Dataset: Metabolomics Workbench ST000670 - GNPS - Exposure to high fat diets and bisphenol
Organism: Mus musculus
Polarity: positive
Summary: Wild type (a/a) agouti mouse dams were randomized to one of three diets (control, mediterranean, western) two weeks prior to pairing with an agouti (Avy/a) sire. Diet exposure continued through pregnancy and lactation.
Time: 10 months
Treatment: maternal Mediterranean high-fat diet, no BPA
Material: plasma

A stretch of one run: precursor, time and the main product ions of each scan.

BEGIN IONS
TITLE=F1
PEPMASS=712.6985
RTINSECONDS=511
706.6839 100
579.5342 26
712.6929 10
670.6183 9
680.6670 6
694.5376 6
630.6220 5
680.4730 3
59.0623 3
649.6356 2
264.2687 2
706.5967 2
676.5985 2
631.6154 2
694.6273 1
694.4200 1
663.4521 1
663.5590 1
652.1129 1
646.5348 1
631.6423 1
616.1523 1
676.6232 1
663.4726 1
265.2696 1
495.2592 1
694.5707 1
END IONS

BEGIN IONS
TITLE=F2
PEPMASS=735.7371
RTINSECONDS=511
706.6804 100
735.7313 84
88.1128 38
630.6174 21
712.6898 20
579.5294 19
648.6321 16
670.6213 11
680.6571 11
617.1792 8
631.6161 7
694.5372 7
264.2696 7
706.5358 5
184.0725 4
551.3145 3
712.5943 3
695.5884 3
676.2236 3
649.6284 2
712.5435 2
712.5811 2
694.6414 2
663.4699 2
628.2717 2
612.6033 2
369.3622 1
322.3130 1
613.6045 1
594.5781 1
END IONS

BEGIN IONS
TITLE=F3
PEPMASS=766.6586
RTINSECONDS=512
758.5692 100
766.6562 22
184.0726 21
735.7367 14
493.3917 12
706.6813 9
467.3751 8
577.5164 7
735.5815 4
706.6245 3
630.6062 2
712.5986 2
712.6927 2
580.5326 1
579.5298 1
581.5340 1
735.6215 1
581.5621 1
282.2781 1
END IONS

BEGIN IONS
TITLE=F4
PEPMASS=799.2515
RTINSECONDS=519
799.2507 100
391.2838 50
392.2893 45
59.0615 13
149.0229 12
184.0736 11
740.5722 6
515.3993 5
337.2684 5
739.4280 4
636.6017 4
279.1643 4
167.0341 4
515.5406 4
781.6237 4
113.1306 3
59.0807 3
515.0889 3
515.3035 3
280.1624 3
515.4176 3
781.6820 3
748.4958 3
184.0919 3
329.2107 3
525.4232 2
515.1514 2
695.6011 2
132.1373 2
524.4006 2
452.9899 1
71.0901 1
413.3016 1
390.0357 1
343.0275 1
219.1793 1
END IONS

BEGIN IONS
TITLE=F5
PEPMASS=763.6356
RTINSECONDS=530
727.5635 100
616.1790 19
184.0731 17
359.2198 8
59.0622 5
185.0759 3
617.1828 2
727.4839 2
676.2291 1
622.6249 1
END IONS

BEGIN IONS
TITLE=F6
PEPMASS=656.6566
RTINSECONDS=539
656.6508 100
632.6353 59
264.2681 29
632.5686 9
614.6265 7
252.2688 4
282.2798 4
608.6281 3
439.3795 3
638.6586 2
383.3177 2
590.6224 1
616.1766 1
591.3932 1
608.6525 1
639.4423 1
327.0541 1
368.4002 1
621.4221 1
369.3048 1
370.3534 1
411.3475 1
299.0261 1
END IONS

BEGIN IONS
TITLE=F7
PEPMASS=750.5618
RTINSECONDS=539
709.3808 100
656.6514 83
750.5591 68
632.6346 12
88.1121 5
633.6383 4
439.3764 4
264.2704 3
693.3482 2
632.5762 2
707.1174 2
614.6278 2
617.1935 2
733.5255 2
651.6628 2
663.4559 2
633.6589 1
369.3521 1
608.6493 1
656.4586 1
656.4449 1
705.5139 1
END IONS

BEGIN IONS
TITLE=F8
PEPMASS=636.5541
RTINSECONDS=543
634.6485 100
529.4622 85
616.6384 34
473.3980 33
636.5545 32
203.1072 24
634.4514 24
161.0960 19
545.4547 18
546.4677 16
618.6251 12
268.3000 11
578.5219 11
219.1018 11
275.1652 11
276.1721 11
618.5936 9
266.2832 9
217.1578 8
617.6331 7
556.4529 6
337.2726 6
619.6414 5
259.1683 5
634.3568 4
634.4957 4
634.5762 4
338.2813 4
634.5414 4
619.4589 4
601.5188 3
264.2644 3
366.3734 3
572.1872 3
634.1915 3
267.2885 3
END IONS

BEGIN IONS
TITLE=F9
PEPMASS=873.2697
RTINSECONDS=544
832.2438 100
832.5839 61
786.5999 44
873.2694 35
184.0728 25
355.0703 17
773.5095 11
832.7090 11
299.0632 7
649.5168 6
429.0892 4
239.0944 4
59.0628 3
503.1106 3
373.0811 3
831.7100 3
185.0787 2
359.0255 2
832.6577 2
577.1282 2
295.1089 2
415.1296 2
815.2257 2
415.0364 1
575.5107 1
303.0197 1
832.4791 1
785.5911 1
856.7553 1
END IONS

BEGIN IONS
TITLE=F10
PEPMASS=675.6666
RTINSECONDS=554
640.6295 100
360.3535 52
675.6682 15
658.6418 3
638.5814 2
END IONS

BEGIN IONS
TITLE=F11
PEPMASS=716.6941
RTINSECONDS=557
642.6372 100
716.6937 26
59.0625 12
361.3567 10
362.3589 8
360.3528 6
641.6339 3
640.6282 2
677.6661 1
END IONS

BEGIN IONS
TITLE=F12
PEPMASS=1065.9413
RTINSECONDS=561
391.2858 100
640.6317 67
696.5977 27
675.6691 21
1065.9448 20
149.0233 11
279.1603 7
360.3546 4
369.3547 4
167.0342 4
392.2906 2
261.1494 2
658.6402 2
581.5475 2
END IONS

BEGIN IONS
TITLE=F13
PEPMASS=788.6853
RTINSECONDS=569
788.6766 100
184.0734 69
491.4104 30
601.5214 26
489.3963 13
599.5054 13
745.6254 10
771.6552 8
185.0768 4
786.0888 3
493.4257 3
573.4895 2
575.5073 2
END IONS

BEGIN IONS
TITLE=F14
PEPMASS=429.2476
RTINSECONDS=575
165.0904 100
429.2420 87
205.1212 30
219.1075 27
163.1106 22
383.3398 19
177.0448 16
149.0964 15
191.1091 11
289.2168 10
371.1627 9
195.0212 8
175.1111 8
173.0970 8
411.3567 7
88.1146 7
177.0899 6
133.0701 5
237.1483 5
102.1282 5
338.2031 4
326.9658 4
237.0698 3
59.0632 3
201.1261 2
195.1149 2
END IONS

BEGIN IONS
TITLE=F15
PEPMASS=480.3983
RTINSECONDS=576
88.1125 100
480.3969 85
429.3726 64
89.1158 36
429.2350 21
299.0853 7
165.0936 7
355.1410 6
429.2725 5
478.3143 4
90.1199 4
429.3243 3
429.3331 3
289.2096 3
205.1260 2
175.1419 2
299.0695 2
88.0739 2
90.0913 2
225.0444 2
223.0691 2
390.9864 2
363.1328 2
356.2510 2
297.0823 1
283.1950 1
223.0912 1
END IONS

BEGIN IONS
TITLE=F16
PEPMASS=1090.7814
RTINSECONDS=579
633.3397 100
1090.7831 87
782.5709 86
822.5090 10
184.0736 9
764.4294 8
769.6337 4
840.6289 4
601.3524 4
870.6340 3
723.4977 3
821.4965 3
602.3579 2
782.6505 2
634.3460 2
599.5011 2
782.6970 1
808.5854 1
625.5127 1
END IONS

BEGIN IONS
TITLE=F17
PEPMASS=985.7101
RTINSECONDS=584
985.7160 100
963.7333 55
980.7584 11
655.4946 6
291.2325 5
890.7200 5
890.7792 3
980.7999 3
677.4811 2
617.5245 2
347.2612 1
981.2816 1
575.5035 1
982.5793 1
981.3076 1
981.2556 1
873.7687 1
980.8494 1
855.7458 1
980.5787 1
881.5767 1
980.8702 1
END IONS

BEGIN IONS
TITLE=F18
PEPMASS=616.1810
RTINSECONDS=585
616.1771 100
478.3902 68
557.1658 16
391.2871 9
149.0223 4
498.1513 4
279.1596 3
102.1264 1
191.0659 1
482.0876 1
END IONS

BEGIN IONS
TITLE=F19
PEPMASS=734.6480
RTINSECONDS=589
734.6435 100
413.2659 21
369.3510 17
184.0736 12
548.5037 10
475.4104 10
419.3521 8
616.1869 5
627.2673 3
548.5432 3
59.0612 2
548.3644 2
149.0594 2
657.1819 1
617.2003 1
548.4073 1
167.0672 1
506.1452 1
468.3925 1
374.9807 1
371.0555 1
548.4520 1
264.2726 1
401.2174 1
161.0960 1
149.1363 1
88.1143 1
413.3071 1
393.0035 1
367.3375 1
147.1154 1
327.0778 1
END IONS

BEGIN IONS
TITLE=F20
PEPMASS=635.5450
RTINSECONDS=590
429.3752 100
369.3530 37
635.5469 33
165.0900 31
163.1134 13
429.2462 7
573.1857 6
345.1945 5
577.4665 5
429.2281 4
219.1349 4
201.1648 4
309.9148 3
147.1161 3
177.0929 3
191.1037 3
429.4086 3
149.0934 2
249.1872 2
187.1182 2
159.1171 2
157.0975 2
137.0935 2
135.1143 2
383.3310 1
END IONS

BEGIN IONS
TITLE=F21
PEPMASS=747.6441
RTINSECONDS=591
711.5692 100
747.6333 48
369.3514 18
722.6547 15
59.0628 11
722.5075 10
722.4790 10
343.2271 8
666.5876 5
722.6114 5
711.6207 5
722.5549 4
711.6445 4
706.6318 4
706.6011 3
722.4222 2
722.4514 2
367.3483 2
385.3426 2
722.7352 1
705.5179 1
671.5781 1
614.4896 1
88.1131 1
END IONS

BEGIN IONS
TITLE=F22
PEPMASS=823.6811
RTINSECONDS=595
823.6829 100
818.7257 21
547.4738 18
521.4584 16
573.4872 9
519.4408 9
601.5188 7
575.5024 5
545.4558 2
801.7004 1
569.4545 1
821.0519 1
263.2373 1
543.4392 1
END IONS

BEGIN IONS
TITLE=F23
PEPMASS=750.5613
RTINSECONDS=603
616.1763 100
750.5585 39
557.1627 19
88.1121 8
616.4839 4
483.1351 2
676.2269 2
676.2478 2
498.1431 2
END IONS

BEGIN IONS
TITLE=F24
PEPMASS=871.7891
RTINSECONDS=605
576.5098 100
574.4941 99
854.7357 82
600.5090 56
598.4944 56
575.5059 52
573.4907 51
599.5062 26
597.4910 23
572.4779 23
602.5238 12
571.4743 12
836.7236 11
261.2220 8
832.7427 6
868.9664 5
601.5220 5
243.2106 4
337.2744 4
262.2257 3
263.2374 3
END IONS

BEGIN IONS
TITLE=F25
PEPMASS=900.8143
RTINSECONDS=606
876.7178 100
602.5157 51
883.7615 36
601.5134 36
603.5189 30
600.5077 16
599.5033 4
604.5309 3
865.7559 2
882.7589 2
621.4896 2
605.5421 2
END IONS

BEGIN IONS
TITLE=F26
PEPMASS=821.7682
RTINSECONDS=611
548.4771 100
576.5089 93
550.4928 91
547.4733 53
524.4767 51
522.4609 51
549.4888 48
575.5048 43
523.4730 33
521.4572 32
578.5229 18
577.5195 8
604.5396 8
804.7177 7
819.1167 4
603.5341 3
END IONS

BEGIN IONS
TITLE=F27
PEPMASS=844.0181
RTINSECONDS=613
577.5210 100
827.6949 29
545.4564 18
571.4573 15
184.0710 14
265.2932 7
259.2067 7
573.4814 7
547.4939 7
71.1021 5
219.1774 5
577.5445 4
571.4907 4
END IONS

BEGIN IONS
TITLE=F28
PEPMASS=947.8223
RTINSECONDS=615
626.5252 100
930.7597 77
625.5206 50
930.8380 22
600.5088 15
339.2906 13
648.5080 13
602.5260 11
599.5062 10
601.5186 8
624.5079 7
340.2947 7
287.2384 6
269.2271 6
203.1792 6
647.5071 5
623.5036 4
674.5262 4
650.5239 4
628.5414 4
313.2758 4
END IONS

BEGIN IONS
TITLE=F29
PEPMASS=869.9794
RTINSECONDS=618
834.7564 100
561.4897 41
575.5049 36
537.4899 31
563.5064 16
535.4732 13
549.4910 12
589.5221 6
834.6037 6
577.5247 4
782.5673 3
547.4720 2
551.4987 1
603.5481 1
817.7491 1
END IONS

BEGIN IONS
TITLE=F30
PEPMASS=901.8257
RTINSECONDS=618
603.5295 100
602.5219 99
604.5328 79
601.5147 73
884.7745 72
600.5101 31
597.8672 7
599.5035 6
605.5442 6
866.7632 6
606.5453 5
898.9093 4
613.8934 3
883.7724 3
END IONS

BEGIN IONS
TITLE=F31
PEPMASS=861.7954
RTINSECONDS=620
564.5087 100
562.4925 100
576.5088 73
602.5248 71
588.5084 59
563.5050 53
561.4888 52
590.5241 39
575.5052 34
601.5214 28
844.7495 26
587.5052 25
589.5203 18
604.5395 9
578.5239 8
574.4913 6
859.0230 4
577.5233 4
603.5342 4
END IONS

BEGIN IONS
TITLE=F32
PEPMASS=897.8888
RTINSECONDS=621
601.5208 100
599.5048 85
881.7613 34
603.5353 28
575.5057 23
861.7766 21
577.5197 19
625.5199 12
576.5104 7
552.5087 7
600.5073 7
564.5083 6
880.7510 6
562.4932 6
627.5358 6
602.5246 6
339.2907 5
551.5048 5
624.5082 5
549.4879 4
588.5067 4
810.6030 4
863.7516 3
563.5043 3
561.4896 3
263.2373 2
597.4872 2
623.5040 2
261.2211 2
590.5236 2
594.8465 2
337.2741 2
265.2523 2
313.2749 2
287.2382 2
844.7488 2
END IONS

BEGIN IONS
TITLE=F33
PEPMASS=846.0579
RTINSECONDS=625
822.7573 100
549.4896 89
577.5207 42
523.4742 33
551.5048 22
521.4479 2
805.7299 1
758.5754 1
605.5465 1
265.2515 1
END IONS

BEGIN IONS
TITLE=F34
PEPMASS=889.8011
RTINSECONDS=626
575.5030 100
601.5189 75
577.5179 68
603.5332 40
889.7974 31
265.2523 5
857.7639 4
339.2889 4
263.2365 3
59.0623 3
313.2728 2
239.2371 2
874.7898 2
247.2426 2
573.6605 1
319.2666 1
577.0678 1
839.7420 1
245.2276 1
599.6031 1
337.2742 1
END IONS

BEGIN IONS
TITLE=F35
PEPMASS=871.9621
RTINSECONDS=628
369.3527 100
603.5383 34
688.6094 23
367.3373 22
161.1315 3
243.2104 3
671.5899 3
273.2603 2
219.2094 2
255.2111 2
147.1181 2
229.1932 2
259.2443 2
175.1480 2
233.2284 2
149.1326 2
287.2737 2
189.1669 2
784.5956 2
376.6541 1
215.1769 1
261.2591 1
203.1806 1
368.1757 1
257.2260 1
784.5798 1
241.1928 1
135.1186 1
159.1187 1
245.2254 1
249.2607 1
121.1016 1
END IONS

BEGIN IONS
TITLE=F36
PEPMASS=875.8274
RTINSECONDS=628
602.5232 100
576.5073 98
578.5220 74
575.5037 74
601.5199 60
577.5190 55
604.5383 44
858.7661 34
603.5375 26
872.9891 6
840.7559 5
263.2378 5
265.2538 3
339.2910 3
313.2751 3
264.2419 2
574.6653 2
340.2943 2
600.5997 2
574.4930 2
239.2378 2
266.2570 2
245.2273 2
314.2783 1
END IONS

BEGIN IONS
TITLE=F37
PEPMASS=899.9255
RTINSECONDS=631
601.5215 100
603.5359 55
883.7789 12
599.5035 9
369.3527 8
577.5220 7
627.5372 4
578.5233 4
600.5079 3
552.5085 2
602.5250 2
626.5261 2
882.7611 2
339.2899 2
263.2382 2
865.7681 2
265.2531 2
897.7106 2
575.5030 2
551.5053 1
625.5266 1
END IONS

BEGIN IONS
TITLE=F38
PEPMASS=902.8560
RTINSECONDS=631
603.5283 100
602.5244 82
605.5435 56
604.5403 52
601.5201 43
885.7858 35
600.5102 8
629.5452 7
578.5245 5
579.5275 5
628.5403 5
867.7760 4
577.5180 4
899.9122 4
900.8047 4
599.5051 3
339.2903 2
265.2524 2
263.2379 2
576.5089 2
340.2938 2
627.5347 1
899.7858 1
264.2411 1
266.2568 1
631.5601 1
606.5551 1
END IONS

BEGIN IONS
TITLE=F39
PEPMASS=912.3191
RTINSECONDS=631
905.7603 100
912.3184 19
591.5356 4
623.5018 4
608.8618 3
609.8665 3
625.5178 3
607.8568 2
603.5366 2
610.8765 2
601.5196 2
613.5201 2
611.8803 2
895.7714 1
894.8658 1
END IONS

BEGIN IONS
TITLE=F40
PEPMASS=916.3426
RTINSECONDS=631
916.3438 100
611.8812 33
612.8877 30
613.8930 11
905.7577 7
912.8036 6
912.3156 4
610.8748 3
609.8694 2
591.5345 1
608.8610 1
614.8969 1
607.8553 1
613.5215 1
913.4074 1
603.5386 1
END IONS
